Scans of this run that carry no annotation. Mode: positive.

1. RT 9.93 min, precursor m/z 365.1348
80.9382[40];
82.9453[54];
90.9771[371];
158.9635[203];
162.9989[118];
185.8892[52];
195.9727[60];
226.9141[48];
226.9528[283];
243.1073[40];
316.1530[52];
363.1889[117];
363.2228[130];
365.1375[999]

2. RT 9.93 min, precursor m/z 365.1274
90.9776[759];
158.9648[572];
170.0378[120];
171.0922[74];
217.1591[74];
226.9519[999];
228.9476[89];
237.1079[80];
254.1208[111];
275.2041[74];
287.1599[77];
298.1284[95];
299.0402[74];
306.1357[77]

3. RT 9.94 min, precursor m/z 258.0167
85.0277[69];
87.9760[92];
90.9760[999];
104.0093[126];
105.0045[259];
136.0843[80];
147.0224[95];
148.0115[177];
157.0800[98];
171.0959[80];
190.0205[257];
191.0115[167];
214.0243[105];
215.1490[82]

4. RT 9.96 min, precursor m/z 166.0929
83.0565[47];
124.0868[999];
125.0864[107];
148.0871[152]

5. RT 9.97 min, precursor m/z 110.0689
108.5213[160];
110.0713[999]

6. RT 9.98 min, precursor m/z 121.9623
79.0981[75];
121.9663[999]

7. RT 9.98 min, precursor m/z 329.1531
90.9785[490];
137.0545[130];
137.0974[80];
158.9635[137];
162.9997[71];
191.0186[71];
195.9720[121];
207.1270[142];
225.1144[83];
252.1577[62];
255.1258[78];
272.1013[88];
327.1921[118];
329.1557[999]

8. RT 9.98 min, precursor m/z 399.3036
105.0070[63];
124.9307[60];
137.0597[65];
145.0628[70];
158.9649[130];
195.1011[81];
226.9505[193];
261.0476[74];
312.2828[65];
351.0500[65];
354.2383[84];
355.2046[77];
396.3615[70];
399.3095[999]

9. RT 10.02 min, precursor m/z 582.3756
107.9677[105];
195.9718[232];
229.1430[93];
235.9688[127];
261.0845[99];
263.9575[213];
343.2209[130];
397.2164[96];
399.9343[374];
512.9986[99];
535.9046[133];
536.8679[121];
579.2953[121];
582.3706[999]

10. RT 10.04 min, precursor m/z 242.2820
85.0987[50];
90.9798[103];
106.9534[94];
107.9637[97];
160.0932[66];
175.9651[106];
190.1352[60];
195.9705[229];
199.0897[63];
199.8761[78];
201.1369[66];
211.1242[85];
213.9810[172];
242.2860[999]

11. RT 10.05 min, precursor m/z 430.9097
90.9762[145];
104.0069[64];
125.0337[66];
158.9624[335];
162.9992[125];
193.1146[64];
226.9501[999];
303.9402[64];
383.1608[59];
427.2967[62];
428.2997[263];
429.1561[71];
429.2833[529];
429.3254[278]

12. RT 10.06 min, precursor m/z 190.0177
87.9761[639];
104.0087[999];
104.9981[172];
105.0475[74];
121.0353[101];
122.0164[61];
144.0250[67];
147.0135[198];
147.0595[74];
148.0717[67];
148.0895[77];
149.0694[165];
150.0915[121];
173.0340[94]

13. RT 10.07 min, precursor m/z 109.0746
108.0456[37];
108.0802[238];
109.0348[36];
109.0758[999]

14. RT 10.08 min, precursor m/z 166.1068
83.0610[59];
124.0867[999];
125.0746[115];
148.0878[69]

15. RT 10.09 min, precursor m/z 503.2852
107.9696[64];
152.9692[66];
231.0045[73];
233.0353[111];
252.8774[88];
255.0086[73];
271.1083[71];
361.2319[78];
384.0664[71];
437.1886[69];
457.2780[88];
501.3380[185];
501.3793[123];
503.2818[999]

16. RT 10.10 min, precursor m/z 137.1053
96.0835[112];
121.0526[54];
137.1087[999]

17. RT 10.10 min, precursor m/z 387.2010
137.0527[78];
151.0094[81];
169.0320[107];
181.0852[64];
197.0804[66];
234.0147[83];
240.1200[71];
258.0077[76];
295.1929[81];
341.1965[456];
342.1866[81];
385.1842[187];
385.2595[406];
387.2004[999]

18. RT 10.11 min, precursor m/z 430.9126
80.9506[53];
82.9454[55];
90.9778[310];
158.9639[111];
159.0633[57];
184.0692[57];
213.9303[105];
226.9538[999];
283.0869[79];
287.1035[61];
295.8920[93];
364.8703[79];
428.3120[61];
429.2759[208]

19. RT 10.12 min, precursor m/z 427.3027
90.9756[156];
135.0049[61];
147.0135[82];
148.0046[66];
158.9635[260];
183.0583[68];
190.9008[93];
203.1138[61];
226.9511[380];
233.0156[122];
241.0747[66];
308.1888[82];
425.2167[100];
427.3044[999]

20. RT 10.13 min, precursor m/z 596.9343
87.0424[219];
158.9656[304];
195.9679[327];
226.9474[298];
235.9651[190];
263.9590[257];
295.8969[165];
362.9376[270];
368.9505[260];
386.9707[279];
436.9405[308];
504.9238[999];
506.9339[162];
595.3784[171]

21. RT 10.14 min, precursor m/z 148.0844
80.9455[51];
123.9642[999];
131.0906[42];
133.9593[69];
148.0867[240]

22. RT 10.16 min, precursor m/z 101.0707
83.0832[105];
101.0701[999]

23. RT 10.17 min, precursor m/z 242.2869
85.0904[30];
90.9775[40];
107.9672[130];
152.9654[48];
157.1017[28];
172.9841[39];
173.9651[31];
173.9900[78];
174.9277[52];
175.0142[43];
195.9638[49];
200.1162[40];
240.2031[55];
242.2869[999]

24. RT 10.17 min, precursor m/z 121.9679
83.0657[74];
121.9675[999]

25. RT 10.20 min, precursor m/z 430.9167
90.9759[415];
158.9659[133];
170.0291[118];
183.0636[53];
207.1866[52];
226.9529[999];
227.9543[60];
281.9978[50];
295.8971[50];
303.9399[67];
362.9296[67];
428.3081[125];
429.2831[320];
429.3202[113]

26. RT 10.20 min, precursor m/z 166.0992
124.0861[742];
125.0841[137];
157.8875[30];
166.0984[999]

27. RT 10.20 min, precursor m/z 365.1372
90.9760[917];
123.0424[66];
158.9649[517];
162.9920[85];
195.9712[66];
226.9525[668];
235.0352[61];
240.0864[73];
243.0995[85];
252.8900[85];
298.0875[61];
298.9741[85];
349.3359[68];
365.1396[999]

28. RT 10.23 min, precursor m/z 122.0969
121.9662[610];
122.0958[999]

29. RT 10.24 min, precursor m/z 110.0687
94.0483[78];
110.0705[999]

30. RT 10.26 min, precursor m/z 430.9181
90.9801[107];
158.9657[300];
162.9985[55];
211.0984[55];
216.9242[71];
226.9510[999];
227.9531[59];
294.9399[52];
296.9111[45];
362.9260[86];
383.9961[45];
428.3102[108];
429.2834[336];
429.3160[250]

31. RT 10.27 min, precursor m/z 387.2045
80.9472[176];
107.9618[185];
137.0585[171];
148.0058[125];
162.1347[125];
168.9836[139];
184.0217[157];
191.0126[143];
191.0630[134];
211.0986[162];
252.8800[199];
341.2000[301];
343.2221[125];
385.2544[999]

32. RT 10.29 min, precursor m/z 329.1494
87.9764[254];
90.9754[999];
106.0070[254];
140.0707[381];
158.9638[327];
160.1099[291];
183.0654[254];
191.0186[409];
195.9661[418];
197.0736[245];
207.1143[245];
255.1215[318];
327.1381[254];
327.2205[726]

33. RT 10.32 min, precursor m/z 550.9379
165.1248[697];
177.1285[641];
178.9890[547];
202.9512[528];
226.9506[697];
249.9703[659];
263.1241[584];
277.1435[603];
387.1522[547];
436.9397[999];
533.1685[848];
548.3222[773];
548.3968[886];
548.5266[622]

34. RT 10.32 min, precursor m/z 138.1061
81.0520[70];
96.0522[55];
96.0681[37];
98.0954[46];
121.0739[66];
122.0960[48];
138.1028[999]

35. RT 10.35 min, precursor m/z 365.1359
90.9511[76];
90.9759[486];
131.1006[55];
145.0907[62];
158.9645[513];
159.9723[60];
162.9983[120];
225.1014[67];
226.9547[550];
233.9476[74];
249.1004[102];
277.1575[72];
294.9499[86];
365.1391[999]

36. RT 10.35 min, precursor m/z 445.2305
90.9766[284];
162.9973[236];
172.9919[230];
174.9216[189];
179.0648[201];
195.9682[597];
213.9810[266];
226.9499[236];
263.9515[307];
331.9430[290];
375.1567[248];
397.1188[189];
443.2521[384];
443.3309[999]

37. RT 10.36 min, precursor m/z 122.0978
82.0664[260];
83.0623[155];
94.0667[87];
122.0974[999]

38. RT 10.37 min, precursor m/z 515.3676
90.9779[262];
195.9700[999];
226.9515[436];
243.9405[373];
263.9619[428];
295.8981[317];
325.0758[293];
327.1374[293];
331.9357[278];
399.8652[285];
399.9349[428];
467.0947[262];
513.2224[309];
513.3478[270]

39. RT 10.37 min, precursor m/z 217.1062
80.9469[173];
82.0204[42];
90.9762[158];
99.9457[31];
143.0734[33];
159.0793[20];
160.1137[20];
178.1313[28];
199.0818[34];
201.0129[38];
217.1041[999]

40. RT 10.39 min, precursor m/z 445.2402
140.9690[66];
149.0990[62];
158.9641[137];
195.9734[92];
226.9500[105];
298.0219[62];
303.9504[98];
308.9774[59];
331.9457[146];
380.9008[66];
399.2566[62];
443.2228[127];
443.3336[332];
445.2387[999]

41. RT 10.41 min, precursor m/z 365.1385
87.9774[84];
90.9769[492];
105.0027[54];
123.0812[49];
158.9642[400];
161.0179[72];
162.9927[54];
213.9839[51];
226.9500[290];
235.1328[52];
237.1102[54];
265.1363[62];
295.1129[91];
365.1359[999]

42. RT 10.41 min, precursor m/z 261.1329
90.9764[160];
126.0274[515];
136.0852[69];
151.0865[91];
158.9592[72];
173.1035[57];
192.9490[82];
193.8958[66];
195.0050[66];
215.0683[50];
243.0131[53];
261.1300[999]

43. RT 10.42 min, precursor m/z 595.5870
87.0437[119];
90.9773[170];
177.1141[110];
195.9670[135];
226.9511[569];
235.9647[342];
263.9574[320];
362.9237[151];
368.9529[430];
436.9367[258];
504.9224[999];
505.9247[189];
506.9212[170];
593.7410[129]

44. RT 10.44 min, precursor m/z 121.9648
82.0639[42];
94.0632[35];
121.9664[999]

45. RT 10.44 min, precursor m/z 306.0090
87.9805[302];
104.0095[381];
105.9897[216];
112.1171[230];
168.0150[201];
169.0348[338];
170.0308[999];
190.0159[467];
190.9963[259];
191.0164[359];
212.2405[359];
236.9933[201];
281.3522[208];
304.3032[618]

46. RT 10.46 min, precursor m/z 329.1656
87.9787[447];
90.9753[999];
101.0710[686];
158.9658[433];
164.9307[358];
165.0493[447];
166.0948[462];
207.1271[597];
209.0858[358];
263.0927[731];
270.1364[388];
283.1543[909];
311.0039[507];
327.3784[388]

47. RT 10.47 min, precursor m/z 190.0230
87.9765[679];
96.0517[51];
104.0065[999];
105.0060[102];
122.0190[139];
130.0250[119];
131.0618[75];
133.0518[57];
147.0131[214];
147.0463[53];
147.0901[69];
148.0035[57];
162.1054[80];
190.0217[137]

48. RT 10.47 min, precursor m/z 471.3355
101.0710[65];
123.0795[52];
147.0136[89];
148.0060[43];
156.9877[43];
186.1015[70];
195.9671[54];
233.0290[51];
237.0050[64];
270.9950[43];
283.1743[54];
426.9745[44];
451.9951[49];
471.3299[999]

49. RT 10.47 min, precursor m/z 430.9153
90.9546[66];
90.9744[106];
123.0406[136];
158.9636[354];
221.1221[151];
226.9513[999];
227.9510[136];
294.9318[68];
297.0705[81];
377.1653[70];
428.3010[136];
429.1858[78];
429.2769[225];
429.3169[197]

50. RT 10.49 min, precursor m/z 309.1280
84.0388[85];
121.0635[110];
152.9647[189];
172.0105[101];
179.0681[91];
182.9626[91];
195.9762[259];
226.9545[95];
251.1259[132];
268.0037[132];
271.0940[126];
307.0968[82];
307.1550[101];
309.1291[999]

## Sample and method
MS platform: impact
Sample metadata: run type: blank; method: C18 reverse phase, ESI positive, Maxis Impact HD
Study: Malawi Legume Study
